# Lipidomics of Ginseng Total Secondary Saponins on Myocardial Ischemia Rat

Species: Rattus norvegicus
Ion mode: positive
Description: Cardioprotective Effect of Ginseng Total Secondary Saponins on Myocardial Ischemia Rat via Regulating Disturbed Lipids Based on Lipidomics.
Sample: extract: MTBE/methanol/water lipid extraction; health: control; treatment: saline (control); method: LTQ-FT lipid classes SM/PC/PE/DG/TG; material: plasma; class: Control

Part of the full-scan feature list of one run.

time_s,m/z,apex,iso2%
198,701.494,2.9e4,7
198,679.512,2.6e4,-
203,814.578,1.7e4,-
267,701.494,9.1e3,-
269,426.322,8.1e3,-
342,426.322,5.0e4,-
342,679.512,1.4e4,-
342,834.609,7.6e3,-
350,814.578,1.1e4,10
385,594.161,3.4e4,-
419,468.309,2.5e4,-
426,542.324,8.9e3,-
432,518.324,9.0e3,-
435,701.493,3.6e4,9
435,814.577,2.4e4,-
439,494.324,1.3e5,2
439,516.306,9.7e3,-
440,815.581,1.0e4,-
440,680.514,7.4e3,-
446,679.511,2.2e4,-
446,792.596,1.0e4,-
447,520.326,1.0e4,-
451,482.324,5.5e4,-
452,544.325,7.6e3,-
455,590.321,8.1e3,-
456,543.325,8.3e3,-
457,568.340,1.8e5,-
457,522.347,2.7e4,-
457,520.326,2.5e4,-
457,544.324,1.7e4,-
457,520.315,8.1e3,-
460,1039.673,7.0e4,-
460,542.322,3.0e4,-
460,544.312,8.5e3,-
460,520.340,9.7e5,-
460,1063.674,8.2e4,-
460,1087.673,3.7e4,-
461,544.340,1.0e6,4
462,566.322,2.5e4,-
463,1015.673,1.7e4,-
467,701.494,1.0e4,-
468,496.327,1.7e4,-
471,838.557,1.5e4,-
471,508.340,9.8e3,-
473,518.322,6.0e4,-
473,497.331,1.0e4,-
474,570.356,2.4e4,-
474,814.578,8.3e3,-
477,519.325,1.8e4,-
478,1014.658,8.7e3,-
479,496.315,8.3e3,-
480,496.297,8.9e3,-
482,496.327,5.6e4,-
482,496.316,1.6e4,-
483,991.672,6.5e5,17
483,496.320,2.0e4,-
484,992.586,2.1e4,-
484,496.356,1.6e4,-
484,496.386,1.1e4,-
485,496.327,5.0e4,-
486,991.625,2.9e4,-
486,496.340,2.7e6,2
486,1017.689,3.2e4,-
489,518.322,6.2e4,-
490,546.355,2.3e4,-
492,814.577,1.3e4,-
495,679.511,2.5e4,-
495,426.358,1.7e4,-
495,524.362,1.5e4,-
500,522.355,7.0e5,3
500,544.337,3.7e4,-
500,1043.704,3.6e4,-
502,522.342,1.8e4,-
505,522.342,1.0e4,-
506,482.361,6.4e4,-
507,480.345,1.9e4,-
509,403.233,3.4e4,-
509,425.215,2.2e4,-
509,827.440,1.6e4,-
515,532.337,1.0e4,-
516,510.355,1.6e5,3
517,548.371,3.8e4,-
520,508.376,5.0e4,4
524,701.493,4.5e4,7
526,814.577,2.7e4,12
526,679.511,2.7e4,-
529,792.596,1.4e4,-
529,536.371,1.2e4,-
529,680.515,1.1e4,-
530,524.356,1.2e4,-
536,526.378,4.2e4,-
536,1069.715,6.9e3,-
546,524.341,1.4e4,-
546,524.408,1.4e4,-
547,524.357,6.7e4,-
547,524.389,2.7e4,-
547,524.399,1.7e4,-
547,524.403,1.7e4,-
547,525.405,1.3e4,-
547,524.332,1.3e4,-
548,1047.736,5.8e5,17
548,524.316,9.7e3,-
549,524.371,3.7e6,3
553,546.353,8.9e4,-
553,1005.689,2.0e4,-
554,482.324,3.7e4,-
559,793.599,7.9e3,-
560,550.387,1.4e5,4
560,572.368,1.7e4,-
569,510.392,1.8e4,-
570,538.387,7.8e4,-
571,560.369,1.9e4,-
586,560.369,2.0e4,-
587,701.493,1.8e5,8
587,814.577,1.3e5,10
587,546.353,6.5e4,-
587,927.662,2.5e4,-
587,524.371,2.2e4,-
587,518.322,1.9e4,-
587,717.466,1.6e4,-
587,830.552,1.2e4,-
589,496.340,7.7e3,-
589,574.384,3.1e4,-
601,654.331,2.0e4,-
601,705.342,1.7e4,-
602,439.133,1.8e4,-
603,552.402,2.9e4,-
612,578.418,8.4e4,-
612,600.400,1.3e4,-
612,496.340,1.5e4,-
613,524.371,5.0e4,-
613,546.353,8.0e3,-
619,680.515,1.9e4,-
620,749.447,1.1e4,-
622,538.423,3.5e4,-
622,604.434,7.6e3,-
623,560.405,1.9e4,-
624,701.493,1.5e5,11
624,814.577,1.2e5,10
625,927.662,2.0e4,-
625,546.353,1.6e4,-
625,717.466,1.1e4,-
625,586.421,1.1e4,-
626,564.439,1.0e4,-
628,588.410,1.3e4,-
630,792.596,2.3e4,-
632,733.453,1.9e4,-
636,738.387,1.7e4,-
637,717.458,9.7e4,12
648,580.434,2.1e4,-
648,948.720,9.8e3,-
648,992.746,8.0e3,-
652,904.694,1.0e4,-
653,447.345,2.5e4,-
653,860.667,1.8e4,-
653,442.389,1.4e4,-
655,816.641,1.6e4,-
657,814.578,2.4e4,-
657,772.614,1.9e4,-
657,580.433,6.9e3,-
658,606.449,3.1e4,-
658,793.599,9.2e3,-
659,524.371,3.2e4,-
659,632.465,2.5e4,-
659,496.340,1.1e4,-
660,728.588,1.3e4,-
661,684.562,2.2e4,-
661,566.455,2.0e4,-
663,803.543,3.0e5,14
663,413.266,1.3e5,-
663,454.293,5.9e4,-
663,429.240,5.7e4,-
663,819.518,2.3e4,-
664,798.588,5.1e4,15
664,640.535,1.4e4,-
665,675.676,5.5e4,-
667,594.449,1.5e4,-
667,640.442,1.3e4,-
667,596.510,1.1e4,-
667,403.233,8.4e3,-
668,552.484,6.9e3,-
677,425.215,9.5e3,-
678,835.522,1.1e4,-
679,598.431,3.2e4,-
684,541.355,2.3e4,-
684,473.318,1.5e4,-
684,885.577,7.9e3,-
685,608.465,4.5e4,-
687,634.480,2.4e4,-
688,425.215,1.3e4,-
693,831.575,7.2e3,-
695,801.552,6.2e4,-
695,588.409,6.9e3,-
699,718.557,1.7e4,-
701,798.565,1.4e4,-
701,725.559,7.1e3,-
702,828.554,6.1e4,-
702,717.553,3.3e4,-
702,524.371,2.0e4,-
702,622.481,1.8e4,-
702,809.622,9.2e3,-
702,810.600,7.4e3,-
703,675.543,4.7e5,8
704,679.511,7.7e4,-
704,754.538,5.4e4,-
704,792.596,4.8e4,-
704,697.525,3.7e4,-
704,878.570,3.4e4,-
704,728.521,1.1e4,-
705,701.493,1.2e5,10
705,814.578,8.0e4,-
706,775.575,2.8e5,-
706,804.554,1.9e5,14
706,626.463,3.9e4,-
707,701.558,3.3e6,8
707,723.541,2.0e5,-
707,778.538,1.6e5,-
707,772.549,2.5e4,-
707,680.515,2.5e4,-
707,802.536,2.4e4,-
707,696.539,1.3e4,-
707,758.568,1.1e4,-
707,780.554,3.6e5,-
709,806.571,5.0e4,-
711,854.569,3.2e5,17
715,754.538,1.2e5,-
715,774.564,2.6e4,-
715,727.575,2.3e4,-
716,689.559,8.9e4,-
717,730.538,2.3e5,11
719,830.569,1.5e6,16
719,792.553,6.6e4,-
719,415.284,3.4e4,-
719,853.555,1.7e4,-
719,780.553,4.4e5,9
720,756.554,6.8e5,8
720,793.599,2.3e4,-
720,830.500,1.3e4,-
721,876.560,2.9e5,12
724,852.559,9.2e4,-
725,782.568,1.5e6,12
726,768.554,1.6e5,-
728,744.553,1.2e5,-
729,806.569,3.7e6,13
729,403.284,8.7e4,-
729,807.632,1.6e4,-
729,403.291,1.6e4,-
729,703.615,1.9e4,-
731,703.574,2.6e6,9
731,828.551,3.6e4,-
732,832.585,3.1e5,-
732,725.556,3.5e4,-
733,729.591,1.2e5,-
735,732.553,1.2e5,-
737,782.568,5.4e6,10
738,705.591,3.8e4,-
738,808.585,5.7e5,17
740,758.568,4.9e6,11
741,904.591,2.8e5,-
742,887.565,7.8e4,-
742,758.634,2.9e4,-
742,785.558,1.7e4,-
745,784.584,1.1e6,11
747,766.574,1.5e5,-
747,746.569,5.3e4,-
747,796.585,2.9e5,-
748,768.590,3.9e5,-
749,834.600,3.0e6,16
749,417.300,8.1e4,-
749,856.582,5.2e4,-
750,772.585,2.1e5,-
751,794.606,2.1e5,-
752,744.590,6.2e4,-
752,682.540,5.3e4,-
752,906.606,3.6e4,-
754,734.569,1.0e6,-
754,731.606,3.3e5,-
755,836.617,4.7e5,-
756,760.585,1.5e6,11
756,810.600,5.7e6,12
756,405.300,1.5e5,-
761,786.599,6.3e6,11
761,809.652,6.3e4,-
762,808.582,8.8e4,-
765,634.540,5.6e4,-
765,748.585,5.3e4,-
765,718.574,4.2e4,-
765,812.616,8.7e5,13
766,824.616,2.4e5,15
766,720.590,1.6e5,-
766,744.554,4.3e4,-
767,774.601,1.1e5,-
767,794.605,4.4e4,-
767,822.637,3.8e4,-
767,684.555,3.7e4,-
767,744.591,3.2e4,-
767,759.573,3.1e4,-
768,746.606,2.9e5,-
769,796.621,1.2e5,-
770,838.632,4.3e5,16
770,800.616,2.7e5,17
770,680.515,2.8e4,-
770,797.653,2.5e4,-
770,778.572,1.8e4,-
771,772.622,6.4e4,-
771,782.568,3.4e4,-
771,835.602,2.0e4,-
771,806.569,1.6e4,-
773,752.559,7.2e4,-
773,826.632,1.9e4,-
774,762.600,9.3e5,10
774,784.583,3.9e4,-
775,660.556,3.1e4,-
776,788.616,1.9e6,12
776,785.653,2.8e5,-
776,759.637,1.9e5,-
777,814.631,2.9e5,18
777,864.648,3.2e4,-
778,811.668,1.4e6,12
778,833.650,4.5e4,-
781,758.569,4.6e4,-
781,840.648,4.4e4,-
781,610.540,2.5e4,-
782,636.556,1.3e5,-
782,776.616,3.5e4,-
784,866.663,2.5e4,-
785,802.631,5.5e4,-
785,638.572,8.3e4,-
785,780.590,3.8e4,-
786,773.653,8.0e4,-
786,824.652,3.4e4,-
788,663.453,5.5e5,10
788,799.668,3.9e5,13
788,731.491,2.6e5,-
788,723.511,1.0e5,-
788,721.506,5.7e4,-
788,708.512,2.9e4,-
788,765.576,2.3e4,-
789,680.479,6.9e5,10
789,874.564,3.4e4,-
790,814.575,2.3e4,-
791,736.542,2.7e4,-
792,701.493,2.6e4,-
792,787.604,2.1e4,-
793,790.632,1.6e5,-
793,816.647,9.3e4,-
795,835.666,1.4e5,-
795,813.569,2.1e4,-
795,813.765,1.7e4,-
795,406.848,1.3e4,-
795,814.781,1.4e4,-
795,814.813,1.2e4,-
796,813.683,4.4e6,12
796,406.842,1.3e5,-
797,787.669,9.6e5,14
797,842.663,4.7e4,-
797,814.715,1.6e4,-
798,813.533,9.4e3,-
799,836.670,5.6e4,-
799,839.700,3.6e4,-
799,809.650,3.3e4,-
802,834.600,1.6e4,-
803,905.681,1.2e4,-
804,815.703,6.7e4,-
805,789.685,2.1e4,-
805,878.700,1.6e4,-
805,806.570,1.3e4,-
806,852.684,2.6e4,-
806,833.711,2.0e4,-
806,794.603,1.2e4,-
806,810.639,1.6e4,-
807,801.683,2.5e6,11
807,827.700,2.1e5,12
807,823.666,1.3e5,10
807,400.842,7.1e4,-
807,856.678,2.8e4,-
807,839.640,2.5e4,-
807,802.738,1.2e4,-
807,802.756,9.7e3,-
809,760.586,1.3e4,-
810,830.707,1.6e4,-
811,620.561,6.2e4,-
811,920.710,1.8e4,-
811,681.518,8.1e3,-
813,894.695,3.6e4,-
813,701.493,3.4e4,-
813,798.682,2.9e4,-
813,814.578,2.3e4,-
816,870.695,3.6e4,-
816,759.573,1.5e4,-
817,841.716,1.2e5,14
817,853.655,3.5e4,-
818,647.459,5.2e4,-
818,816.588,8.3e3,-
818,815.698,4.8e6,12
818,407.850,1.5e5,-
818,407.854,2.5e4,-
818,816.733,1.8e4,-
819,837.682,1.7e5,14
820,630.619,2.2e4,-
